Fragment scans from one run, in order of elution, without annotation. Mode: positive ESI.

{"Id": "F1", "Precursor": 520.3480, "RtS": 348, "mz": [83.0888,184.0725,397.1261,437.1456,438.1304,438.1595,452.1568,481.2058,503.2856,506.5984], "intensity": [19,100,23,21,64,31,18,14,18,23]}

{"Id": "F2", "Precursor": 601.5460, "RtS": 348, "mz": [246.2271,321.2413,345.3394,462.0411,480.0497,518.1147,521.0801,522.0717,522.0888,527.4995], "intensity": [100,45,54,55,80,85,42,96,76,59]}

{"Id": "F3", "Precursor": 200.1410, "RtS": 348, "mz": [116.9739,117.9590,118.9564,119.0907,119.9632,121.9783,158.0594,160.9607,184.0613,188.1004], "intensity": [21,100,28,18,24,18,18,26,17,20]}

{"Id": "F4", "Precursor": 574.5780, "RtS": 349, "mz": [262.2542,263.2550,280.2641,539.4648,574.5754], "intensity": [100,23,18,4,6]}

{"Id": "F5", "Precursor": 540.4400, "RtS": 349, "mz": [123.1199,262.2468,262.2592,270.2775,365.1006,463.2648,489.2454,498.2830,499.2520,499.2875], "intensity": [39,83,100,50,27,36,33,88,52,32]}

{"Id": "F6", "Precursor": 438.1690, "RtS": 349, "mz": [109.0610,109.1023,161.1235,184.0717,210.1799,222.1428,381.3552,399.3609,400.3634], "intensity": [6,6,4,13,5,5,5,100,7]}

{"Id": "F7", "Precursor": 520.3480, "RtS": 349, "mz": [86.0987,103.0411,184.0762,360.1694,397.1351,438.1588,439.1450,440.1473,456.1670,503.3076], "intensity": [37,29,100,29,50,45,34,39,38,33]}

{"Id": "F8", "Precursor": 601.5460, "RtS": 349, "mz": [93.0691,105.0694,121.0695,243.2068,261.2298,317.2523,321.2415,341.2999,522.0718,560.2472], "intensity": [74,84,86,80,72,52,58,99,64,100]}

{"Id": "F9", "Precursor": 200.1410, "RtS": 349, "mz": [76.9332,96.9627,106.9880,116.9769,117.9591,122.1069,128.9453,158.9631,170.1087,174.0993], "intensity": [49,100,26,38,39,38,34,32,24,33]}

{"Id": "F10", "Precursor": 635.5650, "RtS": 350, "mz": [261.2160,279.2327,279.2460,321.1591,339.2904,340.2940,353.2697,354.2757,617.5156,618.5132], "intensity": [7,10,7,15,100,20,29,8,47,18]}

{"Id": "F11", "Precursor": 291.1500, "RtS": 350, "mz": [249.1847,250.1878,251.0430], "intensity": [100,16,6]}

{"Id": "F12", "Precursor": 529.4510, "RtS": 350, "mz": [102.1273,365.1444,366.1445,366.1593,381.1751,383.1418,383.1602,385.1453,406.1651,406.1798], "intensity": [49,100,18,7,11,11,8,8,10,17]}

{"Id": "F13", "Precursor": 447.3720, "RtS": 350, "mz": [81.0714,163.2115,181.0840,219.1422,318.0331,360.9490,365.1008,429.3679,429.3891,430.3740], "intensity": [40,46,100,49,79,46,55,92,50,60]}

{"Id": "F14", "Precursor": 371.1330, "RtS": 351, "mz": [133.9836,155.9886,205.0606,219.1381,268.9994,269.2386,279.2270,290.1013,332.1539,333.1520], "intensity": [29,31,55,34,71,31,100,32,36,29]}

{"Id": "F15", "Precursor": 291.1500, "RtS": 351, "mz": [190.1630,249.1857,250.1881,251.0450], "intensity": [5,100,18,11]}

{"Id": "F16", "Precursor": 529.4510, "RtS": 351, "mz": [102.1274,248.1465,257.9175,365.1444,366.1492,383.1561,384.1527,401.1591,406.1698,408.1912], "intensity": [33,4,8,100,17,19,8,7,25,5]}

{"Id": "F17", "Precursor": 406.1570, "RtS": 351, "mz": [107.0866,155.0664,155.0844,211.0154,251.0370,281.1600,307.1101,308.1224,363.1803,366.3829], "intensity": [32,100,37,29,37,36,82,84,59,31]}

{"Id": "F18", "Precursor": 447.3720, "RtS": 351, "mz": [165.0931,166.0919,177.0964,222.0518,241.2131,323.0317,342.0593,364.0642,378.2169,429.3785], "intensity": [100,40,47,47,64,52,53,62,66,41]}

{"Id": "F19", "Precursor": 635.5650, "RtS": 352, "mz": [95.0846,121.1001,149.1331,261.2208,279.2314,339.2909,340.2947,353.2687,354.2775,617.5160], "intensity": [8,10,12,26,28,100,21,41,9,72]}

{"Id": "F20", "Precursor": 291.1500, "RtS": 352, "mz": [165.8727,207.8784,209.9458,215.0272,247.1185,249.0505,249.1841,251.0500,252.0397,252.0553], "intensity": [6,5,9,6,6,7,39,100,9,10]}

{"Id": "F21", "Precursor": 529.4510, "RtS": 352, "mz": [102.1296,155.0652,207.0694,365.1480,366.1495,383.1526,406.1577,406.1760,449.1465,511.3633], "intensity": [100,7,8,99,29,12,7,14,7,26]}

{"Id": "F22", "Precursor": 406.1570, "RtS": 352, "mz": [107.0911,149.0205,155.0711,210.9250,251.0426,252.0478,271.0614,308.1168,365.1748,389.1696], "intensity": [45,37,26,30,57,100,44,26,33,28]}

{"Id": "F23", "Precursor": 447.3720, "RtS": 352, "mz": [139.0781,165.0932,181.0881,282.1764,313.2570,326.8081,405.7699,405.8984,429.3769,447.3683], "intensity": [42,47,29,40,32,56,36,38,50,100]}

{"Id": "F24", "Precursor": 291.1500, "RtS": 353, "mz": [98.9597,192.1206,201.0458,213.8859,217.0534,249.0474,249.1764,251.0446,252.0508,269.0567], "intensity": [9,10,11,11,12,15,10,100,37,9]}

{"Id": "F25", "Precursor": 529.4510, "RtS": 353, "mz": [102.1284,119.0806,133.9342,244.1673,365.1459,366.1506,367.1443,383.1520,384.1581,406.1679], "intensity": [49,8,17,6,100,14,11,16,7,18]}

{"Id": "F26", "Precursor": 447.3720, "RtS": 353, "mz": [89.0620,153.0944,165.0929,180.0802,181.0847,223.0144,223.0608,278.8896,323.0397,429.3769], "intensity": [34,45,77,34,44,100,36,38,53,56]}

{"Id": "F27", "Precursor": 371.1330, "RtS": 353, "mz": [204.9941,249.0907,259.1898,266.9918,267.0040,328.2134,329.0782,332.1491,334.1386,355.0685], "intensity": [15,9,11,22,10,20,100,9,19,12]}

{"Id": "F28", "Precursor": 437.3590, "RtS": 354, "mz": [145.1051,367.2968,384.3247,385.3104,386.3129,399.3613,400.3654,402.3363,403.3334,420.3444], "intensity": [9,29,53,100,29,61,13,74,56,19]}

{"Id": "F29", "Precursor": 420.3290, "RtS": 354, "mz": [184.0728,363.1708,367.2999,384.3299,385.3094,386.3110,391.1806,402.3354,403.3140,403.3383], "intensity": [28,34,30,42,100,25,25,85,44,25]}

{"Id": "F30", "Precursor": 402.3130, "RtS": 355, "mz": [79.0584,177.0924,251.0456,257.1525,307.1104,363.1717,365.2313,384.3271,385.3123,386.3099], "intensity": [17,29,100,16,70,34,16,63,87,15]}

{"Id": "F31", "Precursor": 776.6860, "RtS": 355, "mz": [60.0845,154.9902,155.0695,184.0739,309.0878,386.0851,763.3917,774.9910], "intensity": [6,5,5,100,5,6,5,4]}

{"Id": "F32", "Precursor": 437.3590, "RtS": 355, "mz": [184.0742,260.2247,384.3266,385.3058,385.3305,386.3156,398.2221,399.3620,400.3676,402.3394], "intensity": [11,11,24,33,17,15,18,100,15,25]}

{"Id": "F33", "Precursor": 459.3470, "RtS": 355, "mz": [251.0506,307.1076,308.1130,332.1749,337.0581,337.1779,363.1729,364.1853,410.0121,459.3535], "intensity": [12,11,5,5,16,4,23,4,4,100]}

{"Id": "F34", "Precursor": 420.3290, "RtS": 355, "mz": [184.0650,184.0766,229.1981,251.0469,307.1118,322.0850,363.1679,364.1756,402.3280,402.3485], "intensity": [66,54,53,100,42,56,50,62,77,44]}

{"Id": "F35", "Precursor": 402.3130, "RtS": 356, "mz": [177.0960,251.0457,283.2656,284.2551,307.1024,307.1203,308.1208,322.0273,363.1638,385.3103], "intensity": [10,100,26,13,40,34,11,25,45,26]}

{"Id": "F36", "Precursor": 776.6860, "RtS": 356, "mz": [86.0962,184.0743,252.0776,254.0448,309.0996,409.2814,433.1764,448.1157,505.0504,530.1735], "intensity": [11,100,9,8,8,10,10,8,12,11]}

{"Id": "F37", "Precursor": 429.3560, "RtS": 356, "mz": [137.0974,149.0942,163.1124,165.0916,166.0951,175.1115,177.0930,191.1067,205.1222,219.1373], "intensity": [11,10,19,100,9,9,12,15,20,9]}

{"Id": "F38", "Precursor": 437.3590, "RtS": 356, "mz": [184.0752,227.1830,381.3524,385.3132,395.2989,398.2329,399.3614,400.3650,402.3337,403.3298], "intensity": [12,7,5,10,4,5,100,21,10,4]}

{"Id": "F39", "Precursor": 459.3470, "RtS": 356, "mz": [251.0431,251.0588,307.1077,308.1183,314.0307,335.0400,343.1317,363.1629,363.1861,421.2597], "intensity": [37,28,100,16,14,27,12,85,19,15]}

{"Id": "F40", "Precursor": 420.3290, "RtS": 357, "mz": [86.1027,184.0755,215.1806,249.2253,251.0457,307.1084,335.2315,339.0537,363.1715,385.3114], "intensity": [23,100,46,21,83,43,22,32,44,30]}

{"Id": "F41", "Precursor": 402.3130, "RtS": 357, "mz": [177.0876,251.0291,251.0473,283.2639,307.1056,308.1121,317.7281,363.1692,373.1601,395.3841], "intensity": [18,14,97,25,93,14,12,100,9,11]}

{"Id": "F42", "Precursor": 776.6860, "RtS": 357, "mz": [86.0980,102.1297,125.0017,155.0658,174.0994,184.0725,193.0439,616.4747,618.5157,775.0015], "intensity": [18,8,8,10,9,100,7,5,5,6]}

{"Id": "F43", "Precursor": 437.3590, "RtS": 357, "mz": [184.0713,315.1505,381.3547,385.3044,398.2278,399.3611,400.3690,403.3287,418.8154,437.3527], "intensity": [9,6,6,7,9,100,11,5,8,5]}

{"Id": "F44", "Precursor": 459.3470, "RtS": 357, "mz": [149.1348,251.0471,290.1257,307.1112,308.1117,337.0486,363.1689,364.1766,377.1310,403.2413], "intensity": [17,32,17,100,16,26,99,30,14,14]}

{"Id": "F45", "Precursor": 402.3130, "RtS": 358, "mz": [137.0564,165.0937,251.0447,252.0566,283.2647,307.1098,308.1132,363.1536,363.1752,364.1803], "intensity": [11,14,100,10,10,82,13,15,46,27]}

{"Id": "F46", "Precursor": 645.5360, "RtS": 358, "mz": [117.0341,145.0279,177.0548,178.0564,335.2662,375.0714,551.3327,627.5369,628.5388,645.5425], "intensity": [8,66,71,14,6,7,6,8,7,100]}

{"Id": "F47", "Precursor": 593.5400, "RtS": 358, "mz": [85.0900,147.1170,221.1942,245.2265,254.2584,278.1521,324.2207,327.3306,337.2742,437.3431], "intensity": [49,62,47,100,52,91,70,50,50,52]}

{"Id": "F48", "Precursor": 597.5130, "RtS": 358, "mz": [80.0535,81.0724,131.0778,170.1103,261.2135,317.2067,317.2542,319.2287,321.2433,475.1624], "intensity": [29,52,38,39,45,100,45,37,36,27]}

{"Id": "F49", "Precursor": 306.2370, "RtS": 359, "mz": [156.8915,180.1391,193.0466,198.8941,199.1275,219.1708,226.0194,246.9576,251.0439,265.0796], "intensity": [35,25,100,21,48,21,40,26,48,28]}

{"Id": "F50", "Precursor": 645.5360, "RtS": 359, "mz": [145.0305,177.0551,178.0586,261.2256,367.3212,416.2356,551.3199,559.3896,627.5440,645.5447], "intensity": [67,100,8,8,10,9,11,13,16,92]}

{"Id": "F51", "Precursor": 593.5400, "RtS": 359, "mz": [107.0847,119.0881,133.1015,173.0902,235.2248,429.2991,465.9617,483.3420,555.2327,588.3836], "intensity": [82,87,100,64,54,67,66,68,88,71]}

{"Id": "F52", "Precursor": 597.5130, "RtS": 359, "mz": [121.1043,134.1070,147.1231,254.1941,317.2117,319.2184,322.0335,339.2943,475.1653,498.3606], "intensity": [29,31,29,39,100,48,47,28,28,27]}

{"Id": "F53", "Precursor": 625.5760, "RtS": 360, "mz": [175.1522,313.2740,314.2778,337.2642,381.1880,502.3304,543.0480,546.0349,593.5149,607.5078], "intensity": [40,100,32,25,32,32,32,26,65,41]}

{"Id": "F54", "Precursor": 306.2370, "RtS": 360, "mz": [110.0996,149.0219,170.9918,184.8815,193.0491,227.0155,227.0385,265.0704,267.9984,289.0567], "intensity": [46,97,55,59,92,84,100,82,67,55]}

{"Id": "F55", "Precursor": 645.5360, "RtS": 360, "mz": [117.0367,145.0291,177.0562,178.0581,184.0730,367.3212,559.3949,607.3831,627.5323,645.5424], "intensity": [10,32,88,10,8,10,8,8,13,100]}

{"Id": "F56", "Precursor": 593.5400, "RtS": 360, "mz": [81.0675,81.0753,83.0867,95.0850,107.0836,109.0949,133.1006,245.2249,327.2399,519.3918], "intensity": [48,86,84,57,79,48,100,61,52,72]}

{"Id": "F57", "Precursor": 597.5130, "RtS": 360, "mz": [95.0829,261.2236,317.1959,319.2228,337.2744,459.1212,484.1206,519.2538,541.4582,597.5168], "intensity": [35,36,84,100,34,37,58,34,84,82]}

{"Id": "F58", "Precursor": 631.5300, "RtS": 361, "mz": [138.0998,265.0669,279.2359,289.1282,309.0974,338.2738,339.2903,353.2625,615.4999,617.5094], "intensity": [23,20,21,18,35,26,100,30,43,45]}

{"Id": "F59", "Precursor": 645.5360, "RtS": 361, "mz": [117.0346,145.0303,146.0353,177.0553,375.1621,495.2693,563.4717,627.5334,628.5447,645.5443], "intensity": [5,43,8,68,9,9,6,10,7,100]}

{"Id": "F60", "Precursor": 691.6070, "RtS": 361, "mz": [143.9931,184.0707,353.1634,353.2625,354.2662,379.2624,409.2805,409.3027,412.1815,484.2639], "intensity": [21,95,22,100,41,31,74,40,31,39]}

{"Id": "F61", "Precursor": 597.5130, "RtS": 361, "mz": [121.0959,183.1165,245.2267,317.2108,317.2476,319.2185,319.2302,321.2472,422.2911,541.4476], "intensity": [36,34,42,100,38,49,43,34,31,37]}

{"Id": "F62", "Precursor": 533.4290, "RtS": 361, "mz": [285.3254,318.7929,361.7886,363.7871,379.7769,408.7822,451.7874,453.7761,495.1328,533.4211], "intensity": [8,14,9,19,7,23,15,14,7,100]}

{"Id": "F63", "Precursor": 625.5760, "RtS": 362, "mz": [67.0551,71.0507,109.1031,177.0571,263.2316,313.2628,313.2852,351.2729,355.2823,369.2975], "intensity": [52,57,55,54,61,100,68,61,93,50]}

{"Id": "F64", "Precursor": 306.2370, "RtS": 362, "mz": [110.0983,149.0244,156.8919,184.8882,193.0485,208.1565,209.8694,236.1962,265.0739,294.0492], "intensity": [61,68,92,89,54,93,64,60,100,72]}

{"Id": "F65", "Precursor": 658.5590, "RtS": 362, "mz": [191.0791,289.0715,319.2272,320.2164,320.2335,339.2935,375.2499,376.2521,519.4439], "intensity": [7,9,83,9,21,10,100,18,21]}

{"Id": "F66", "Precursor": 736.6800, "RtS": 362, "mz": [262.2535,263.2571,267.8233,280.2647,312.3292,556.5455,557.5441,558.5558,574.5575,575.5547], "intensity": [100,16,7,9,4,11,7,10,7,4]}

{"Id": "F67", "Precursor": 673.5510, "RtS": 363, "mz": [184.0735,379.2857,433.2812,533.3850,573.4113,574.4118,585.3764,585.4124,586.4177,655.4834], "intensity": [71,23,10,9,10,12,13,100,66,14]}

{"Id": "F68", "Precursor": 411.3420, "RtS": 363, "mz": [175.1078,213.1668,327.3144,336.1627,367.1391,369.1088,371.1651,371.1891,372.1684,395.3649], "intensity": [26,19,38,37,45,17,100,23,58,18]}

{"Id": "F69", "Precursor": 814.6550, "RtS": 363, "mz": [184.0741,185.0822,622.3651,683.4482,731.2888,733.2943,750.3100], "intensity": [100,6,4,5,5,5,5]}

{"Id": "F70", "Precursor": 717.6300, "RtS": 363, "mz": [177.0508,184.0723,193.0506,261.2083,368.2453,371.1645,381.2955,437.3216,572.2405,576.5092], "intensity": [62,100,64,82,44,81,50,45,64,73]}

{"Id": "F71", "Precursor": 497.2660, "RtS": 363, "mz": [155.0697,163.0386,377.7029,378.7280,387.2151,408.2609,414.1497,443.2646,443.2882,497.2617], "intensity": [41,45,43,60,70,35,46,59,62,100]}

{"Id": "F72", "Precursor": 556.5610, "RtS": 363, "mz": [67.0564,219.2142,262.2551,263.2609,271.1731,339.8658,465.8195,497.9412,516.3074,541.4569], "intensity": [9,14,100,30,10,13,11,13,10,15]}

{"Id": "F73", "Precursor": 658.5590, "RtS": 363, "mz": [319.2219,320.2340,375.2517,376.2517,519.4377], "intensity": [100,11,86,15,10]}

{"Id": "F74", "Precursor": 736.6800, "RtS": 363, "mz": [262.2532,263.2561,280.2659,312.3262,556.5480,558.5582,574.5482], "intensity": [100,18,7,4,11,5,6]}

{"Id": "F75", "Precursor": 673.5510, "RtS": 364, "mz": [184.0746,339.2901,420.2836,525.2104,534.3714,573.4179,585.4098,586.4161,614.2604,656.4949], "intensity": [64,14,18,11,11,16,100,43,15,12]}

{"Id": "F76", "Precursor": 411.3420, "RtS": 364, "mz": [159.1143,161.0929,175.1105,184.0629,203.1381,215.1392,230.1552,371.1631,372.1656,393.3484], "intensity": [35,17,18,17,19,21,14,100,28,20]}

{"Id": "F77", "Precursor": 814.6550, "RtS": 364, "mz": [104.1076,124.9975,184.0735,186.0844,671.5140,731.2751,735.2846], "intensity": [5,5,100,7,5,5,6]}

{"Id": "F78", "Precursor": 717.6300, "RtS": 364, "mz": [153.0806,184.0735,273.2260,350.9754,381.3022,422.2178,430.1738,576.5029,640.5840,671.2632], "intensity": [22,100,47,25,31,26,21,30,23,23]}

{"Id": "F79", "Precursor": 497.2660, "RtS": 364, "mz": [116.9837,133.0901,262.2540,286.2542,309.0957,364.6920,373.1801,375.7184,443.2709,495.5596], "intensity": [47,77,84,58,80,65,51,50,100,54]}

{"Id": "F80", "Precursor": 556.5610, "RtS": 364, "mz": [258.1884,262.2521,262.2753,263.2440,279.2223,475.1614,476.1789,519.2584,541.4628,556.5529], "intensity": [10,100,9,13,9,14,18,8,14,36]}

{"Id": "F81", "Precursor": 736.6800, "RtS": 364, "mz": [250.2534,262.2532,263.2556,280.2640,312.3284,556.5446,558.5610,559.5582,574.5588], "intensity": [6,100,22,6,4,14,9,5,7]}

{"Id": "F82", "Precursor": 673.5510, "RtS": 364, "mz": [184.0741,185.0558,261.2232,335.2224,379.2903,533.3724,585.4148,586.4116,587.4188,655.4971], "intensity": [62,25,10,13,9,14,100,74,13,31]}

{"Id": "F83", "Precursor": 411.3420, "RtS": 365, "mz": [121.0995,149.0984,163.1120,187.1106,253.1048,371.1555,371.1752,372.1581,372.1767,393.3552], "intensity": [21,28,19,23,23,100,82,33,35,21]}

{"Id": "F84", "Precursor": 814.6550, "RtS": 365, "mz": [104.1063,125.0023,184.0741,185.0764,636.6002,714.4744,734.2918], "intensity": [6,10,100,9,5,4,9]}

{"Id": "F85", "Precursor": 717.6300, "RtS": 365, "mz": [184.0710,333.3282,371.1627,381.1885,437.3133,476.2664,529.3392,575.5018,576.5017,595.9688], "intensity": [41,30,58,29,50,29,34,100,32,30]}

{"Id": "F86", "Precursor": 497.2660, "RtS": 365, "mz": [160.2097,184.0730,205.0887,279.1598,310.1120,334.1388,387.2141,443.2698,444.2613,444.2794], "intensity": [48,16,17,16,28,17,18,100,18,17]}

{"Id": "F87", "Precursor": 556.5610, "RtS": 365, "mz": [262.2533,263.2528,385.3383,415.3491,443.2686,487.3323,496.4630,523.4669,541.4462,541.4628], "intensity": [100,17,9,10,23,10,10,14,13,32]}

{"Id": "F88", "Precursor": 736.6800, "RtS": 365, "mz": [262.2521,263.2557,280.2624,312.3235,556.5456,557.5507,558.5631,574.5609], "intensity": [100,17,8,5,12,5,7,9]}

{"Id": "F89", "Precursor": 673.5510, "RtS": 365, "mz": [184.0736,353.1603,394.3287,533.3826,547.3730,573.4138,585.4117,586.4103,655.4917,656.5043], "intensity": [100,21,14,13,23,19,81,37,33,15]}

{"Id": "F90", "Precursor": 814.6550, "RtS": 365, "mz": [86.1002,124.9941,184.0740,434.4687,515.3408,731.2895,734.3134,735.5568,749.3216], "intensity": [6,8,100,7,4,7,5,7,4]}

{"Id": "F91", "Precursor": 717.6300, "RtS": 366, "mz": [184.0742,184.9985,337.2773,381.3047,437.3216,450.1458,547.6630,575.4961,576.5222,677.4745], "intensity": [100,25,19,43,25,30,19,74,36,23]}

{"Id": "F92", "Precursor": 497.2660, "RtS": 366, "mz": [184.0746,196.1310,214.1426,225.0566,226.0749,379.2269,387.1955,443.2650,444.2603,497.2706], "intensity": [65,13,10,11,11,11,12,100,13,36]}

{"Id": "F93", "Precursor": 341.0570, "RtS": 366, "mz": [95.0834,149.1274,172.9871,215.8641,229.0425,265.0586,301.0481,301.0741,302.0788], "intensity": [5,7,5,6,7,5,7,100,30]}

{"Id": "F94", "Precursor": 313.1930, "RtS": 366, "mz": [133.1052,165.0933,201.1302,213.1691,213.8681,230.0034,232.0159,235.0189,257.2390,313.1961], "intensity": [45,45,100,40,33,87,43,30,59,65]}

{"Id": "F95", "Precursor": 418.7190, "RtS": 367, "mz": [147.1144,184.0720,205.1175,217.0680,229.1948,288.0327,307.1068,321.1445,330.1114,391.1614], "intensity": [19,100,26,22,19,20,42,59,24,22]}

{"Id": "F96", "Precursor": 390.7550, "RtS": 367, "mz": [91.0552,121.1089,184.0725,209.0704,224.1785,231.1173,238.0737,340.3152,351.1463,352.0544], "intensity": [6,12,100,12,7,6,10,9,8,9]}

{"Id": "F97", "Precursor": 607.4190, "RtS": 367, "mz": [429.0259,439.1997,449.0207,495.2645,496.2686,526.0587,551.3258,552.3273,566.3869,592.5358], "intensity": [12,20,11,100,45,9,35,36,9,10]}

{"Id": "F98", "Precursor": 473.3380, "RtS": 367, "mz": [133.0849,251.0492,289.2191,305.0654,305.0928,307.1160,363.1717,364.1693,429.1231,473.3438], "intensity": [2,3,3,4,4,6,10,2,4,100]}

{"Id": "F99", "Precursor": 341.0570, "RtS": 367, "mz": [78.0412,111.1180,137.1325,191.0810,215.8703,299.0163,301.0756,302.0744,322.1483,327.1998], "intensity": [5,5,12,13,5,9,100,22,5,4]}

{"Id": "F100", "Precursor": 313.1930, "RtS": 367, "mz": [81.0724,130.0588,165.0911,219.0298,219.2103,230.2422,231.1427,232.0174,241.1971,272.2517], "intensity": [36,31,100,79,36,34,33,32,32,77]}

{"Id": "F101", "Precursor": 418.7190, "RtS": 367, "mz": [146.9767,184.0764,203.0483,221.0502,251.0509,253.0451,307.1115,321.1462,363.1739,404.2595], "intensity": [27,73,20,24,29,23,60,100,27,28]}

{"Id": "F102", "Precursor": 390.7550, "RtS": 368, "mz": [104.1087,184.0748,255.2023,317.2486,335.1398,353.1563,353.2286,371.3719,387.1895,387.2119], "intensity": [8,100,11,11,9,12,16,10,12,15]}

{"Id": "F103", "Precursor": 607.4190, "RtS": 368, "mz": [390.9901,439.1998,446.9872,465.0243,495.2620,496.2683,551.3207,551.3485,552.3375,592.4062], "intensity": [12,20,17,15,100,24,25,15,10,11]}

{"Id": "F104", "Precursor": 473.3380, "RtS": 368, "mz": [251.0473,307.1045,307.1205,308.1035,323.0797,363.1669,392.1890,419.2407,429.1186,473.3432], "intensity": [8,3,6,4,3,12,3,12,3,100]}

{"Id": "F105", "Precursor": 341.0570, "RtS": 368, "mz": [135.1215,215.0911,216.0966,219.8630,266.2816,280.0322,301.0784,302.0832,303.0900,325.2540], "intensity": [9,8,9,9,10,8,100,16,10,9]}

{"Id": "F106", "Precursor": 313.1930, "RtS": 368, "mz": [129.0468,156.9844,159.0714,159.1411,175.1197,232.0226,234.0004,257.8880,272.2517,275.0312], "intensity": [100,20,26,25,21,32,22,19,22,21]}

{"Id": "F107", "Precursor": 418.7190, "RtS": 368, "mz": [125.0008,146.9849,162.9438,184.0770,251.0382,251.0554,277.0693,307.1021,363.1742,383.0147], "intensity": [28,32,27,100,26,27,25,48,46,32]}

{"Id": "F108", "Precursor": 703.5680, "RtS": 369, "mz": [89.0620,133.0820,133.0948,135.1177,184.0750,187.0954,243.1340,263.0524,409.2083,562.2679], "intensity": [34,100,35,37,74,30,38,37,29,29]}

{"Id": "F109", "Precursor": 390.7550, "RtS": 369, "mz": [86.0950,155.1100,180.1216,184.0761,205.1891,224.1613,244.1848,353.1650,367.3246,387.2110], "intensity": [53,17,13,100,13,12,13,16,12,18]}

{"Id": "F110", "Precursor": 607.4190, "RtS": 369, "mz": [383.1426,431.0114,439.2002,448.0085,495.2675,496.2637,551.3293,552.3491,565.3763,592.5722], "intensity": [12,15,16,12,100,21,18,21,11,20]}

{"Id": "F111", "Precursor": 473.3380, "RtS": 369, "mz": [251.0492,269.0758,307.1106,344.2994,363.1746,364.1827,390.2018,394.0507,419.2366,429.1045], "intensity": [14,13,35,13,100,13,14,13,30,14]}

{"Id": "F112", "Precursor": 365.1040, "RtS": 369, "mz": [125.1019,193.0551,277.0832,305.2173,325.1316,327.0795,328.0800,337.2290,349.2928,351.2123], "intensity": [17,22,18,26,16,100,25,18,25,19]}

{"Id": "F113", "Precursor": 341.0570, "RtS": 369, "mz": [83.0918,211.1430,215.8640,252.2019,285.2840,300.0307,301.0752,302.0786,322.2380,339.2930], "intensity": [7,5,5,5,7,5,100,23,7,4]}

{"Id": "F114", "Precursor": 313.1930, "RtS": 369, "mz": [145.1011,165.0974,230.8690,231.8512,232.0203,233.0210,255.0959,272.2623,299.2600,313.1948], "intensity": [39,48,24,21,49,32,24,100,41,55]}

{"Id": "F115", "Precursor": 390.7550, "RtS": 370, "mz": [91.0555,149.0897,184.0744,185.1293,211.0297,225.1618,235.1060,350.1465,387.2008,389.2110], "intensity": [15,18,100,19,16,14,19,22,26,15]}

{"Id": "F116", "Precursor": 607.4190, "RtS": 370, "mz": [265.0710,282.2919,374.1470,439.2044,448.0197,495.2650,496.2632,551.2993,551.3333,592.5637], "intensity": [7,15,13,17,13,100,18,15,28,21]}

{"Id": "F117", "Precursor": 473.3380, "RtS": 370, "mz": [251.0475,276.7901,307.1068,307.1208,363.1663,363.1839,364.1716,419.2310,420.2391,429.1179], "intensity": [17,19,63,20,100,49,17,41,21,33]}

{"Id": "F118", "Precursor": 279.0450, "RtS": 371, "mz": [137.1338,201.0466,202.0485], "intensity": [5,100,10]}

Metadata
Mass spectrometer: Xevo TQ MS
Study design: Pure cultures of the hyperparasitic fungus Lecanicillium psalliotae were grown on different solid substrates (oats, brown rice, white rice, coffee) to compare their metabolite profiles. Runs include blanks and a pooled QC.
Run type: blank
Data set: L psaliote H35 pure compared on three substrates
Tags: Hyperparasite fungi
MassIVE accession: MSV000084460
